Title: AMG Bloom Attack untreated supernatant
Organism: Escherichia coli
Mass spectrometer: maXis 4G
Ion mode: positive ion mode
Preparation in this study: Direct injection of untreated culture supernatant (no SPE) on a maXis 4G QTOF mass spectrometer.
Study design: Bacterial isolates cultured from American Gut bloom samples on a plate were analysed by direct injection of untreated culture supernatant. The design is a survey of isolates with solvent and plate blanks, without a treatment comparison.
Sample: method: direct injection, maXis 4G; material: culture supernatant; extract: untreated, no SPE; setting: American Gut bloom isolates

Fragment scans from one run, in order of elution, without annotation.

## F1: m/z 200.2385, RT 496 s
85.0956 | 9
96.0870 | 8
117.0191 | 5
121.0735 | 8
146.0759 | 10
156.1483 | 8
182.0804 | 4
200.2393 | 100

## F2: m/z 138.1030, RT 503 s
110.0695 | 24
111.0499 | 11
121.0670 | 37
123.0914 | 13
126.0572 | 12
138.1042 | 100

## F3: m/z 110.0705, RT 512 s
83.0580 | 5
88.0078 | 9
96.0087 | 7
100.0121 | 9
110.0715 | 100

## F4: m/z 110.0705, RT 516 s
88.0031 | 8
110.0704 | 100

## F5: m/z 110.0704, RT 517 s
99.5148 | 11
110.0714 | 100

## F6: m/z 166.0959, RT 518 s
82.0661 | 4
83.0563 | 7
84.0404 | 5
103.0550 | 9
107.0637 | 4
110.0599 | 2
120.0600 | 2
120.0821 | 36
121.0662 | 2
123.0912 | 4
124.0337 | 3
124.0872 | 100
125.0724 | 12
136.0981 | 3
137.0793 | 3
144.0893 | 4
148.0719 | 5
166.0985 | 88

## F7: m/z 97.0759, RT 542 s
96.0598 | 15
96.9206 | 6
97.0774 | 100

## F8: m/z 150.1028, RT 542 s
82.0628 | 8
102.0522 | 7
103.0542 | 11
104.0549 | 9
109.0670 | 6
131.0477 | 5
134.0396 | 7
134.0731 | 5
135.0903 | 14
150.1042 | 100

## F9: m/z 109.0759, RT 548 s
92.0450 | 4
97.0122 | 9
109.0745 | 100

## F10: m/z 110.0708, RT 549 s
93.0479 | 5
110.0711 | 100

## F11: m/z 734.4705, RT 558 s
118.0993 | 2
121.1013 | 1
124.9397 | 6
142.9430 | 2
164.0111 | 2
167.9800 | 11
185.9888 | 3
229.1571 | 1
299.1952 | 2
300.1974 | 2
301.2184 | 2
302.2078 | 1
313.2724 | 1
355.2820 | 4
409.1871 | 2
413.1697 | 2
413.2077 | 5
414.2045 | 2
415.2260 | 3
435.1841 | 4
436.1900 | 2
437.2077 | 6
455.2158 | 1
478.2288 | 6
479.2360 | 2
480.2389 | 2
547.4751 | 2
549.4862 | 7
550.5004 | 1
563.5136 | 3
591.5319 | 5
592.5411 | 3
593.5203 | 3
691.4299 | 2
732.4554 | 4
734.4719 | 100

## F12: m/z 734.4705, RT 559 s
81.0686 | 2
85.0994 | 1
120.9638 | 1
124.9369 | 8
142.9523 | 2
167.9809 | 13
176.9927 | 3
185.9873 | 9
226.0193 | 4
284.0998 | 1
299.1976 | 4
301.2120 | 7
355.2789 | 3
403.3711 | 2
413.2032 | 8
414.2115 | 2
415.2003 | 3
435.1847 | 5
436.1885 | 2
437.2042 | 3
438.2111 | 2
478.2286 | 5
479.2413 | 3
480.2316 | 1
480.2619 | 2
549.4812 | 2
550.5007 | 1
563.4976 | 5
591.5352 | 3
593.5081 | 4
594.5306 | 2
691.4216 | 2
731.4673 | 2
732.3198 | 2
732.4485 | 2
734.4722 | 100

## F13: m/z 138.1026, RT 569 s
93.0664 | 6
97.0771 | 28
121.0634 | 28
122.0834 | 16
138.1003 | 100

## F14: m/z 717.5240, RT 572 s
93.0699 | 2
120.9659 | 6
164.0087 | 11
280.2661 | 6
339.2919 | 3
550.4890 | 3
551.5026 | 2
572.4717 | 3
573.4832 | 2
575.4190 | 2
575.5036 | 100
576.5073 | 34
577.5157 | 16
578.5176 | 3
671.4498 | 3
713.4890 | 4
714.4974 | 24
715.5043 | 5

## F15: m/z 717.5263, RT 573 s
81.0700 | 5
83.0830 | 3
95.0856 | 7
97.1028 | 3
109.1003 | 3
120.9651 | 7
121.1004 | 4
135.1181 | 3
164.0075 | 10
237.2291 | 2
280.2625 | 7
311.2585 | 3
339.2967 | 3
573.4731 | 3
575.3797 | 2
575.5035 | 100
576.5074 | 38
577.5129 | 12
578.5284 | 4
670.4451 | 2
671.4529 | 3
713.4978 | 5
714.4944 | 20
715.4862 | 4

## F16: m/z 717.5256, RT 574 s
81.0697 | 3
83.0820 | 2
95.0852 | 9
97.1033 | 4
109.0995 | 3
120.9655 | 4
121.0993 | 3
135.1184 | 5
149.1331 | 2
164.0085 | 10
165.0136 | 3
280.2648 | 5
308.2963 | 3
480.3166 | 2
550.4760 | 2
572.4833 | 3
573.4780 | 3
575.5042 | 100
576.5073 | 46
577.5130 | 10
578.5319 | 3
671.4545 | 5
713.4868 | 6
714.4943 | 20
715.5054 | 3
717.5270 | 3

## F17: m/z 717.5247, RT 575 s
93.0693 | 2
95.0837 | 4
109.0988 | 2
120.9673 | 4
135.1177 | 3
137.1308 | 2
164.0081 | 7
280.2649 | 7
281.2711 | 2
308.2960 | 2
480.3038 | 3
551.4911 | 3
575.5049 | 100
576.5060 | 41
577.5153 | 11
578.5291 | 3
671.4568 | 5
713.4979 | 6
714.4957 | 22
715.4958 | 4

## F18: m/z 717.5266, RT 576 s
81.0699 | 3
120.9660 | 2
164.0084 | 5
280.2627 | 4
308.2942 | 2
575.5044 | 100
576.5082 | 35
577.5143 | 12
670.4584 | 2
671.4550 | 3
713.4937 | 5
714.4946 | 17
715.4950 | 2
717.5245 | 2

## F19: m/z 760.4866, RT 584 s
95.0856 | 2
98.1046 | 2
124.9396 | 11
167.9464 | 2
167.9788 | 10
176.9895 | 4
182.9805 | 3
185.9889 | 5
195.0070 | 3
195.1239 | 2
198.9706 | 2
226.0193 | 4
239.9878 | 2
288.6990 | 2
299.1925 | 2
327.1932 | 2
327.2231 | 6
413.2077 | 15
414.2050 | 2
435.1184 | 2
435.1921 | 8
441.2386 | 10
463.2252 | 5
478.2339 | 12
479.2363 | 7
506.2637 | 8
550.4838 | 2
575.4591 | 2
612.2808 | 2
717.4501 | 4
718.4601 | 3
757.5247 | 14
758.0172 | 8
758.4102 | 2
758.4957 | 4
760.4900 | 100

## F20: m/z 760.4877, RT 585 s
75.1047 | 7
101.0698 | 3
122.0947 | 2
124.9362 | 9
167.9800 | 18
176.9966 | 6
185.9941 | 10
195.0059 | 5
198.9701 | 3
226.0228 | 7
266.9992 | 2
300.1978 | 3
327.2508 | 2
328.2318 | 3
344.1648 | 3
345.1791 | 2
413.2096 | 15
414.2099 | 5
435.1974 | 6
436.1869 | 7
441.2328 | 3
463.2283 | 7
464.2248 | 3
478.2329 | 9
479.2411 | 3
506.2717 | 5
575.5132 | 6
717.4543 | 4
718.4361 | 3
756.5232 | 3
757.0671 | 2
757.5082 | 19
757.5651 | 3
758.0234 | 18
758.5184 | 7
760.4879 | 100

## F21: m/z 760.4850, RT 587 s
101.0724 | 5
124.9384 | 8
142.9473 | 2
167.9780 | 10
176.9946 | 2
180.9673 | 2
185.9942 | 5
195.0108 | 2
197.0101 | 2
199.1864 | 2
204.0075 | 3
226.0256 | 3
299.1917 | 5
300.2057 | 2
327.2292 | 5
328.2267 | 2
413.2086 | 7
414.1980 | 2
435.1879 | 8
436.1902 | 3
441.2366 | 10
463.2170 | 3
478.2289 | 4
479.2446 | 3
506.2629 | 4
507.2692 | 2
563.5081 | 2
575.5032 | 5
603.5237 | 2
692.0264 | 2
717.4172 | 2
719.4510 | 2
757.5070 | 10
758.0238 | 7
758.5248 | 3
760.4877 | 100

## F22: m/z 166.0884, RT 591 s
103.0521 | 3
120.0807 | 100
121.0843 | 4
124.0880 | 26
125.0762 | 3
131.0501 | 3
149.0575 | 2

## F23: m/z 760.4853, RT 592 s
83.0610 | 3
94.0625 | 3
124.9380 | 7
142.9485 | 3
167.9792 | 15
176.9894 | 7
185.9911 | 6
195.0052 | 6
247.1479 | 3
266.2580 | 3
268.0874 | 3
299.2008 | 5
300.2017 | 4
308.2998 | 6
325.2146 | 3
327.2212 | 4
344.1787 | 6
413.2082 | 16
414.2030 | 9
435.1888 | 5
436.1936 | 5
441.2351 | 10
463.2188 | 8
464.2316 | 6
478.2275 | 10
479.2415 | 4
506.2545 | 4
575.5045 | 5
576.5051 | 5
589.5204 | 5
720.4490 | 3
757.0092 | 4
757.5179 | 20
758.0232 | 5
758.5244 | 14
760.4863 | 100

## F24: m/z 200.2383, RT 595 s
84.0795 | 8
118.0109 | 12
143.9748 | 7
145.0392 | 6
157.1799 | 17
160.0859 | 6
162.1058 | 10
172.0990 | 8
174.1058 | 7
180.0003 | 6
200.2390 | 100

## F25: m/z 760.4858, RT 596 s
81.0709 | 2
82.0380 | 2
124.9353 | 13
164.0030 | 2
167.9787 | 12
176.9909 | 7
185.9940 | 14
195.0035 | 9
198.9774 | 2
224.0074 | 2
226.0279 | 4
291.2183 | 2
299.1980 | 7
327.2279 | 10
328.2357 | 2
413.1364 | 2
413.2047 | 9
435.1818 | 9
437.1882 | 2
441.2410 | 8
456.2614 | 2
463.2227 | 8
478.2264 | 12
479.2329 | 3
506.2649 | 2
507.2404 | 2
575.5013 | 5
576.5272 | 3
717.4005 | 2
717.4503 | 3
718.4592 | 2
757.0411 | 2
757.5138 | 14
758.0271 | 9
758.5124 | 3
760.4865 | 100

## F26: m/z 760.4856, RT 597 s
95.0815 | 2
101.0723 | 3
109.1041 | 2
124.9252 | 2
124.9368 | 2
167.9816 | 16
176.9949 | 3
185.1154 | 2
185.9899 | 5
186.1293 | 2
195.0061 | 2
299.1974 | 5
327.2285 | 6
375.2136 | 2
413.2119 | 12
414.2088 | 2
435.1879 | 13
436.1817 | 3
441.2387 | 4
456.2240 | 3
463.2245 | 4
464.2410 | 4
478.2311 | 8
479.1786 | 2
506.2600 | 4
507.2626 | 2
575.5079 | 3
576.5033 | 3
589.2893 | 2
717.4409 | 6
756.5199 | 2
757.5127 | 11
758.0250 | 7
758.4977 | 7
758.8863 | 2
760.4866 | 100

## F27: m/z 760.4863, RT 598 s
113.0986 | 2
124.9385 | 14
152.0773 | 2
155.0537 | 2
164.0035 | 3
164.0539 | 3
167.9794 | 22
168.9840 | 4
176.9935 | 2
182.9821 | 4
183.1274 | 2
185.9914 | 7
195.0088 | 8
217.1475 | 2
299.1938 | 7
301.2123 | 2
327.2240 | 14
413.2072 | 8
435.1966 | 4
436.1808 | 3
441.2366 | 7
463.2212 | 3
463.6942 | 2
478.2323 | 7
479.2386 | 3
506.2578 | 10
508.2634 | 2
575.4160 | 2
575.5057 | 10
717.4435 | 5
718.5612 | 2
757.2541 | 2
757.5074 | 13
758.0120 | 9
758.5160 | 9
760.4857 | 100

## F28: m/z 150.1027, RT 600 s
93.0424 | 7
108.0557 | 6
109.0560 | 9
109.0789 | 16
110.0666 | 10
110.0858 | 6
124.0887 | 7
132.0811 | 9
133.0300 | 8
133.0753 | 11
136.0957 | 6
150.0999 | 100

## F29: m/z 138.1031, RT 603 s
96.0589 | 5
97.0414 | 4
97.0777 | 11
98.0719 | 5
98.0932 | 7
110.0611 | 4
110.9615 | 4
116.9733 | 5
119.9608 | 5
122.0697 | 10
123.0808 | 7
138.1061 | 100

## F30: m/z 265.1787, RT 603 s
83.0600 | 12
84.0398 | 3
85.0418 | 5
86.0954 | 4
104.0554 | 4
110.0741 | 4
114.9492 | 3
118.0753 | 4
124.0872 | 27
125.0867 | 7
126.9725 | 3
135.1200 | 4
141.0646 | 3
142.0925 | 10
148.0493 | 6
148.0877 | 60
149.0908 | 7
150.0722 | 3
150.1387 | 4
152.0025 | 3
163.0939 | 5
165.1140 | 89
166.0980 | 19
166.1169 | 13
189.1126 | 3
197.1080 | 3
206.1417 | 45
207.1267 | 100
208.1299 | 16
213.9829 | 5
224.2334 | 4
226.1597 | 4
244.1686 | 3
249.1371 | 3
252.9604 | 4
254.0979 | 4

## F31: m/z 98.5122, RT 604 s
74.9977 | 2
78.0036 | 2
86.0051 | 4
87.0042 | 100
87.1072 | 2
88.0044 | 24
88.0267 | 2
89.0058 | 4
89.9363 | 2
90.9486 | 5
96.0091 | 83
97.0094 | 26

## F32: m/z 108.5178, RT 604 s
77.9994 | 6
86.0061 | 12
87.0041 | 100
88.0059 | 2
90.9480 | 5
95.0112 | 3
96.0100 | 69
98.0142 | 6
99.0117 | 4
99.9487 | 3
105.0145 | 13
106.0125 | 4

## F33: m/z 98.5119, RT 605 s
77.9982 | 19
78.9992 | 4
86.0072 | 4
87.0040 | 99
88.0045 | 19
90.9470 | 4
95.0116 | 2
96.0087 | 100
97.0090 | 21

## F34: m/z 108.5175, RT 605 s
77.9992 | 11
86.0063 | 11
87.0037 | 100
90.9478 | 4
95.0116 | 10
96.0090 | 79
97.0084 | 5
99.0129 | 4
99.9487 | 4
105.0139 | 13
106.0133 | 3

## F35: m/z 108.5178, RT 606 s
77.9984 | 12
86.0045 | 12
87.0043 | 100
88.0034 | 4
95.0131 | 4
96.0092 | 89
96.1120 | 3
97.0122 | 3
99.9489 | 5
105.0142 | 12

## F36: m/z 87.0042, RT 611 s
77.0028 | 11
87.0030 | 100

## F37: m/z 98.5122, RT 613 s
77.9984 | 7
86.0073 | 2
87.0042 | 100
88.0049 | 3
90.9476 | 4
95.0124 | 4
96.0096 | 83
97.0101 | 6

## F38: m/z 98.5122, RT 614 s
77.9990 | 11
86.0072 | 3
87.0042 | 100
88.0047 | 3
90.9478 | 6
95.0119 | 3
96.0093 | 78
97.0109 | 6

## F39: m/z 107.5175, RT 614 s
77.0013 | 9
77.9987 | 3
78.0824 | 6
82.9962 | 5
86.0069 | 100
87.0053 | 41
88.9293 | 15
89.9413 | 5
89.9632 | 5
93.0167 | 5
94.9898 | 5
95.0119 | 45
95.9324 | 4
95.9794 | 2
96.0101 | 64
97.9278 | 4
97.9536 | 5
98.0184 | 4
98.0493 | 3
98.9783 | 5
104.0211 | 7

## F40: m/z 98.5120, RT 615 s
77.9994 | 6
86.0065 | 5
87.0039 | 100
88.0050 | 3
90.9477 | 4
95.0120 | 3
96.0090 | 84
97.0099 | 5
